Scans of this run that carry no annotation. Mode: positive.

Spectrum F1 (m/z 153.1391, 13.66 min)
112.053: 7
115.954: 12
151.118: 12
153.137: 100

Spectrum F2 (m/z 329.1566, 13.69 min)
122.966: 8
158.976: 14
200.127: 8
217.892: 9
218.922: 11
234.903: 12
235.894: 15
238.877: 9
241.137: 10
246.901: 8
252.918: 8
257.897: 7
259.987: 8
262.898: 16
263.886: 40
267.883: 9
283.152: 10
283.900: 10
284.155: 15
286.903: 15
327.052: 9
329.152: 100

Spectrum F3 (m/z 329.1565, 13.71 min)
80.948: 8
90.974: 8
117.959: 9
118.971: 9
123.114: 8
158.964: 23
191.967: 14
232.896: 10
245.869: 8
248.899: 7
253.896: 8
261.897: 12
263.885: 14
265.891: 13
281.022: 10
281.905: 10
282.282: 8
283.150: 12
284.162: 7
286.911: 11
306.978: 8
329.155: 100

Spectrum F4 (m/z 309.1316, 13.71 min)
80.947: 33
82.944: 14
90.970: 10
116.960: 5
140.143: 7
216.871: 5
268.303: 7
288.858: 5
307.093: 5
307.194: 10
307.251: 4
309.132: 100

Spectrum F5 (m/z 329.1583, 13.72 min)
133.974: 8
139.114: 11
154.980: 10
158.965: 10
158.988: 9
176.030: 8
205.094: 18
212.881: 10
225.144: 8
238.880: 9
262.914: 9
263.894: 16
265.891: 15
270.277: 10
281.898: 15
283.907: 9
284.824: 8
286.986: 9
308.802: 13
313.116: 9
327.211: 10
329.159: 100

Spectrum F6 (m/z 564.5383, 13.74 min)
190.905: 3
250.257: 9
262.211: 6
262.255: 94
263.255: 17
264.269: 5
280.268: 16
281.298: 4
282.275: 17
299.309: 3
310.311: 12
327.334: 4
529.524: 7
546.443: 6
546.525: 100
547.530: 37
548.534: 7
561.325: 51
561.442: 6
561.530: 3
562.331: 27
564.542: 4

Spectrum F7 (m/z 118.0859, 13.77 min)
112.950: 3
118.087: 100

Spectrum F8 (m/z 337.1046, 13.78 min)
80.946: 6
97.065: 10
107.964: 7
115.963: 4
135.002: 7
167.161: 5
170.162: 11
190.903: 14
218.907: 6
231.928: 9
243.857: 6
283.175: 8
299.044: 6
302.875: 9
308.916: 9
318.205: 7
319.212: 7
335.085: 9
335.219: 20
335.388: 6
337.105: 100

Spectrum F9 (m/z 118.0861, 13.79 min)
100.115: 11
118.087: 100

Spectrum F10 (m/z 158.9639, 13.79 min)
90.976: 100
158.966: 6

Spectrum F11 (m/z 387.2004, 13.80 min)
80.945: 12
139.986: 5
159.009: 6
183.024: 4
218.921: 6
231.007: 5
253.190: 6
299.150: 5
303.964: 9
307.260: 6
318.000: 7
318.994: 5
326.243: 5
340.346: 5
341.192: 25
347.007: 5
347.199: 5
384.315: 4
385.193: 5
385.259: 37
385.284: 22
387.201: 100

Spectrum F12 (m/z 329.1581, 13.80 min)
135.003: 9
158.962: 9
162.103: 6
162.911: 6
189.047: 5
235.872: 5
235.903: 12
240.876: 6
245.880: 6
247.883: 5
255.911: 5
256.883: 4
263.894: 14
265.890: 7
266.297: 6
281.901: 13
284.164: 5
284.810: 4
304.689: 5
312.850: 5
327.385: 8
329.156: 100

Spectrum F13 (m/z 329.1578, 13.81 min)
90.978: 25
136.062: 7
158.953: 8
162.907: 6
215.014: 7
223.878: 8
225.111: 13
235.898: 10
240.031: 7
245.854: 10
248.897: 7
261.878: 8
263.897: 26
279.980: 13
280.908: 21
281.830: 10
281.919: 12
285.913: 8
287.310: 7
306.910: 7
327.208: 7
329.158: 100

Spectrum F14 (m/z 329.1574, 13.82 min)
80.958: 11
90.975: 23
135.005: 10
158.958: 8
190.905: 11
196.019: 10
219.864: 9
263.866: 9
263.894: 28
264.888: 17
280.903: 9
281.900: 23
283.149: 25
286.890: 7
293.934: 7
304.921: 10
305.684: 9
327.122: 10
327.150: 10
327.257: 10
327.382: 10
329.155: 100

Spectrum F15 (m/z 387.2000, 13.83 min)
80.947: 5
85.100: 5
197.057: 4
216.930: 8
217.043: 4
223.096: 5
226.084: 7
239.239: 11
252.868: 4
261.886: 4
265.259: 4
307.681: 6
323.848: 4
329.153: 4
339.352: 5
342.202: 4
352.877: 4
365.113: 6
370.273: 4
385.258: 39
385.294: 12
387.201: 100

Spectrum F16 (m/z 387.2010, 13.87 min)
82.945: 5
90.973: 3
144.012: 3
159.007: 6
165.021: 3
195.039: 5
218.922: 9
229.015: 4
232.025: 5
237.028: 4
239.246: 6
246.890: 4
267.259: 6
275.150: 4
301.147: 4
325.204: 4
340.227: 4
341.201: 11
342.131: 5
385.251: 55
385.294: 19
387.198: 100

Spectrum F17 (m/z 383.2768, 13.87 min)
95.090: 6
101.070: 8
173.897: 4
177.015: 6
186.992: 9
187.091: 9
238.159: 8
283.153: 7
314.978: 4
338.330: 21
341.191: 9
354.199: 5
381.084: 7
381.258: 14
383.274: 100

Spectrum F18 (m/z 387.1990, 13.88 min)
90.977: 3
121.109: 5
140.986: 3
162.051: 4
167.012: 4
169.075: 4
199.136: 5
217.016: 4
239.234: 6
255.125: 3
266.252: 5
282.161: 5
295.185: 3
304.188: 4
324.213: 4
338.837: 3
341.198: 14
345.229: 5
359.139: 4
385.256: 35
385.328: 7
387.198: 100

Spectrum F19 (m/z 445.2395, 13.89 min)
80.949: 11
107.967: 10
122.102: 6
151.144: 5
184.889: 4
189.006: 5
206.135: 4
274.872: 3
279.243: 8
279.975: 5
295.190: 5
298.195: 4
351.193: 3
357.187: 5
360.986: 5
376.873: 4
377.276: 7
399.230: 4
405.316: 8
423.978: 4
443.342: 30
445.241: 100

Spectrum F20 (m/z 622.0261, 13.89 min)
167.143: 6
216.923: 6
262.252: 9
268.921: 6
290.926: 10
331.953: 10
397.317: 6
515.323: 12
540.017: 7
573.361: 19
573.476: 6
588.880: 7
602.583: 8
602.623: 6
618.521: 15
618.913: 7
619.369: 100
619.430: 15
619.502: 9
620.366: 34
620.450: 9
622.027: 72

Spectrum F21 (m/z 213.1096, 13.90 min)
83.087: 5
97.102: 6
111.118: 4
130.087: 20
131.997: 3
150.132: 3
170.187: 3
177.147: 4
193.951: 4
213.109: 100

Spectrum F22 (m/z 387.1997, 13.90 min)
95.084: 5
114.090: 5
154.992: 5
161.012: 5
191.029: 7
193.039: 7
218.927: 6
231.014: 4
236.061: 5
239.229: 9
290.163: 4
299.146: 5
303.117: 7
316.984: 4
320.212: 5
324.181: 6
341.191: 11
382.946: 6
384.417: 7
384.718: 6
385.262: 33
387.201: 100

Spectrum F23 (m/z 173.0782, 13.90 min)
90.971: 9
113.063: 9
114.090: 7
130.056: 12
147.091: 6
169.952: 13
173.081: 100

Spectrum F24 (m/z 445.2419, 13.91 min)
107.965: 4
126.050: 3
138.981: 3
171.036: 2
191.907: 3
278.821: 4
278.985: 4
306.891: 3
309.080: 3
352.771: 3
354.256: 5
364.984: 4
378.364: 3
379.215: 2
399.234: 6
400.241: 4
419.964: 2
429.771: 8
443.222: 4
443.265: 3
443.316: 9
445.239: 100

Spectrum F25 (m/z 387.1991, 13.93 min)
90.977: 5
103.076: 7
121.106: 6
168.983: 9
170.995: 6
239.231: 10
239.252: 10
257.030: 7
259.031: 6
299.086: 5
300.154: 6
300.951: 9
329.153: 5
341.196: 13
342.191: 6
345.179: 6
368.247: 6
385.186: 9
385.222: 9
385.260: 64
385.305: 16
387.198: 100

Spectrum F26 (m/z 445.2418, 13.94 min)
80.949: 9
90.979: 3
107.965: 3
173.079: 3
214.017: 5
242.849: 3
315.194: 4
332.942: 4
341.193: 5
352.845: 4
353.234: 3
378.307: 3
398.927: 5
399.235: 9
399.280: 6
400.232: 3
401.229: 3
402.965: 3
443.267: 3
443.325: 23
443.494: 3
445.240: 100

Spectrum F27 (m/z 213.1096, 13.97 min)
130.083: 50
133.930: 7
172.089: 8
213.108: 100

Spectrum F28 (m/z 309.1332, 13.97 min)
80.948: 6
82.945: 6
90.973: 7
131.993: 7
140.907: 12
140.960: 10
191.908: 9
191.992: 8
213.058: 7
260.235: 5
266.982: 6
269.304: 10
271.279: 8
288.849: 8
307.193: 9
309.138: 100

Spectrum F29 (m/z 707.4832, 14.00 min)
87.045: 3
639.497: 100
640.498: 43
641.500: 16
704.477: 7
704.971: 10
705.472: 15
705.814: 3

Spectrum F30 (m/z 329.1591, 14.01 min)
90.975: 9
193.879: 8
217.891: 7
220.861: 7
225.933: 6
235.899: 7
239.880: 9
241.874: 7
244.883: 6
245.887: 18
253.911: 10
261.900: 10
263.858: 6
263.895: 9
264.888: 6
283.150: 7
284.812: 10
285.909: 6
287.910: 7
306.995: 7
327.285: 8
329.157: 100

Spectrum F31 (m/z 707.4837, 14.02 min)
184.073: 5
497.049: 3
639.495: 100
640.498: 38
641.491: 5
643.539: 9
644.527: 3
646.529: 3
661.486: 4
665.009: 3
686.792: 8
688.148: 3
704.156: 3
704.464: 20
704.969: 12
705.470: 13
705.544: 3
705.803: 10

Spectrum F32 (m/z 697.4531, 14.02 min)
80.948: 100
192.924: 8
244.178: 11
261.165: 7
273.196: 8
306.702: 8
439.311: 7
612.981: 7
613.492: 7
637.327: 9
639.497: 63
640.506: 10
652.441: 8
669.129: 8
675.461: 9
693.389: 8
694.549: 12
694.646: 8
695.443: 11
695.731: 9
695.905: 7
697.454: 77

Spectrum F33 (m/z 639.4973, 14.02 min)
87.042: 4
206.139: 4
216.882: 4
227.061: 5
261.176: 3
316.232: 4
337.282: 5
338.263: 3
347.320: 5
400.994: 4
441.100: 3
471.282: 4
520.519: 3
551.838: 3
574.373: 3
591.339: 4
593.973: 4
596.998: 4
637.166: 4
637.433: 7
637.918: 7
639.497: 100

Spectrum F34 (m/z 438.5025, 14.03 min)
98.870: 4
117.950: 5
169.020: 3
190.902: 5
199.062: 4
224.985: 6
243.826: 4
284.295: 8
310.308: 3
340.333: 7
367.241: 5
369.251: 4
395.163: 2
419.989: 3
421.331: 3
433.744: 2
436.422: 4
436.461: 2
438.503: 100

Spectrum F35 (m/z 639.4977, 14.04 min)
80.948: 3
133.097: 3
180.989: 2
229.145: 5
268.295: 2
313.263: 2
337.250: 2
337.275: 7
341.197: 2
398.134: 3
429.298: 2
451.669: 2
540.374: 3
570.337: 3
573.950: 2
578.492: 2
635.930: 2
636.942: 2
637.161: 3
637.181: 3
637.932: 8
639.498: 100

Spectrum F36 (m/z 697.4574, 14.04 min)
80.948: 47
82.947: 6
99.079: 5
197.114: 5
222.136: 6
233.176: 9
329.069: 5
379.273: 5
417.271: 5
606.756: 6
622.459: 5
639.494: 71
640.498: 42
640.648: 5
641.513: 8
643.526: 12
652.943: 5
662.626: 6
675.451: 5
675.586: 6
694.992: 6
697.462: 100

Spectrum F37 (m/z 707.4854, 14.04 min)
172.138: 3
639.381: 3
639.497: 100
640.500: 43
641.490: 6
643.533: 6
686.464: 4
687.158: 4
687.825: 3
704.144: 5
704.479: 12
704.978: 4
705.467: 20
705.804: 10

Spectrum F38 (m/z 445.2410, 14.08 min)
80.947: 5
90.975: 5
158.962: 2
216.068: 3
217.927: 6
226.953: 4
242.115: 3
263.133: 4
274.883: 4
335.220: 7
389.069: 5
399.145: 4
399.236: 26
400.249: 3
400.370: 4
401.267: 7
402.941: 6
416.995: 3
442.300: 4
443.170: 3
443.305: 26
445.240: 100

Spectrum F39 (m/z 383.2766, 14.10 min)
85.065: 9
87.045: 7
95.086: 8
96.923: 8
137.129: 11
183.965: 6
185.047: 5
189.042: 10
194.051: 7
204.132: 5
216.014: 5
216.925: 6
242.294: 7
248.955: 7
324.362: 6
335.044: 4
338.338: 8
343.206: 5
381.081: 6
381.218: 10
383.279: 100

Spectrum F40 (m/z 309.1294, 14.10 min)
138.902: 9
140.070: 7
140.975: 8
151.075: 6
158.938: 10
170.970: 5
226.073: 4
268.300: 9
270.279: 13
281.125: 7
303.057: 9
307.214: 6
309.129: 100

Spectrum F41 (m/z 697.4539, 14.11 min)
80.948: 64
82.946: 26
87.044: 22
117.093: 10
117.969: 8
143.088: 6
203.128: 7
215.123: 7
215.149: 6
267.163: 7
350.217: 7
417.262: 7
639.496: 100
640.507: 33
641.518: 10
642.512: 7
643.545: 10
680.816: 7
681.301: 8
681.447: 7
695.801: 15
697.450: 71

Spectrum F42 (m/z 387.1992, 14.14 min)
82.945: 3
135.001: 3
135.048: 2
139.102: 3
149.018: 4
162.048: 4
190.901: 3
218.914: 2
250.937: 3
259.965: 2
339.352: 2
341.197: 7
342.768: 3
343.988: 2
352.272: 2
361.962: 3
383.820: 2
385.251: 32
385.302: 8
387.198: 100

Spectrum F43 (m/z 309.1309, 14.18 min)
75.018: 12
80.942: 20
82.944: 6
90.979: 28
139.150: 6
140.906: 8
142.157: 10
142.885: 7
158.942: 6
184.893: 6
201.088: 6
238.901: 7
248.916: 5
261.166: 4
286.855: 9
297.966: 7
307.167: 7
309.131: 100

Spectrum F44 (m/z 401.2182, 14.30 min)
141.989: 11
191.143: 23
231.935: 12
249.072: 11
266.986: 11
291.076: 11
334.831: 12
351.020: 14
352.683: 100
353.182: 43
353.679: 20
354.180: 22
354.676: 38
360.684: 11
373.190: 14
379.469: 12
381.205: 15
387.205: 11
389.712: 71
390.711: 60
399.234: 67
399.274: 28

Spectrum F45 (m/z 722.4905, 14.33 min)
663.456: 12
664.462: 4
685.436: 100
686.440: 25

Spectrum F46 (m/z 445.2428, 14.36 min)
80.949: 13
216.925: 6
222.981: 5
243.942: 6
255.079: 5
266.094: 7
298.224: 5
306.899: 5
352.679: 12
353.185: 15
354.685: 8
378.994: 7
381.200: 11
382.210: 6
389.710: 12
390.211: 17
390.704: 8
392.211: 7
399.241: 8
408.730: 7
443.305: 17
445.242: 100

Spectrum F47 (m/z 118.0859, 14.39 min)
94.947: 10
118.086: 100

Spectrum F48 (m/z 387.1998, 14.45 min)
80.947: 12
82.943: 9
90.977: 4
148.974: 4
193.024: 6
216.919: 10
218.920: 4
236.863: 5
254.989: 4
260.956: 4
297.147: 5
304.989: 7
316.844: 3
320.110: 5
331.918: 7
341.153: 3
342.207: 6
371.281: 4
385.116: 7
385.257: 63
385.295: 7
387.201: 100

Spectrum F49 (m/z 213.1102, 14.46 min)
90.979: 10
130.088: 43
130.964: 5
148.993: 10
153.162: 13
170.188: 12
177.166: 11
213.112: 100

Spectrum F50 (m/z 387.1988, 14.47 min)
80.949: 5
82.945: 4
90.975: 14
138.907: 5
158.967: 3
191.069: 8
205.991: 3
216.926: 25
230.163: 8
236.996: 5
252.877: 4
258.932: 5
283.148: 5
288.906: 7
317.211: 6
339.174: 5
340.789: 8
341.188: 14
385.256: 68
385.351: 6
387.199: 100

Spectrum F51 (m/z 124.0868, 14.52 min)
106.060: 2
124.088: 100

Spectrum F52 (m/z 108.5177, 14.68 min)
87.005: 13
88.005: 22
94.954: 5
96.010: 10
97.011: 43
97.095: 12
97.947: 7
97.991: 10
98.014: 100
100.014: 23
101.010: 8
105.984: 13
106.018: 43
107.016: 7

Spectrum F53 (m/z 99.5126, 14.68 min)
88.005: 40
89.002: 14
91.008: 4
96.983: 4
97.009: 100
98.008: 19

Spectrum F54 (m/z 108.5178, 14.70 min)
86.008: 15
87.004: 85
88.004: 8
88.025: 6
89.014: 7
95.012: 24
96.010: 56
96.983: 4
97.011: 30
98.013: 100
101.007: 4
105.015: 15
106.015: 15

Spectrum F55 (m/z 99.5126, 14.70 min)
79.000: 4
87.005: 18
88.004: 27
89.002: 9
92.948: 4
96.009: 20
97.010: 100
98.008: 22

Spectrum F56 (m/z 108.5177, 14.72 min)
76.982: 4
77.002: 3
77.998: 14
82.932: 5
82.995: 4
86.006: 9
87.005: 100
88.004: 3
88.026: 3
91.083: 5
95.012: 18
95.031: 7
96.010: 79
97.007: 4
98.013: 27
98.103: 4
99.003: 4
105.014: 24
106.013: 8

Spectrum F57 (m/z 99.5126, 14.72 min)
87.004: 72
87.922: 5
88.006: 17
88.022: 8
89.001: 4
89.951: 4
89.992: 3
90.949: 12
93.956: 3
96.009: 54
97.009: 100
98.005: 13

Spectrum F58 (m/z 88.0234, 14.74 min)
82.998: 65
86.006: 43
88.025: 100

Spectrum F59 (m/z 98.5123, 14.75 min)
87.004: 82
88.006: 9
90.010: 4
95.013: 12
96.010: 100
96.046: 3
97.010: 15

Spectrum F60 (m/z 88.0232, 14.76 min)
77.997: 23
86.005: 100

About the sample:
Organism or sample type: Mus musculus
Mass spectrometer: maXis
Study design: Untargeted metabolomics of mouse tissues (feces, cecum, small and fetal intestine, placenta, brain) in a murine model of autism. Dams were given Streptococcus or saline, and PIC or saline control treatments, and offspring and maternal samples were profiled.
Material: small intestine
Treatment: Streptococcus with saline
Dataset: CalTech murine model autism study
Keywords: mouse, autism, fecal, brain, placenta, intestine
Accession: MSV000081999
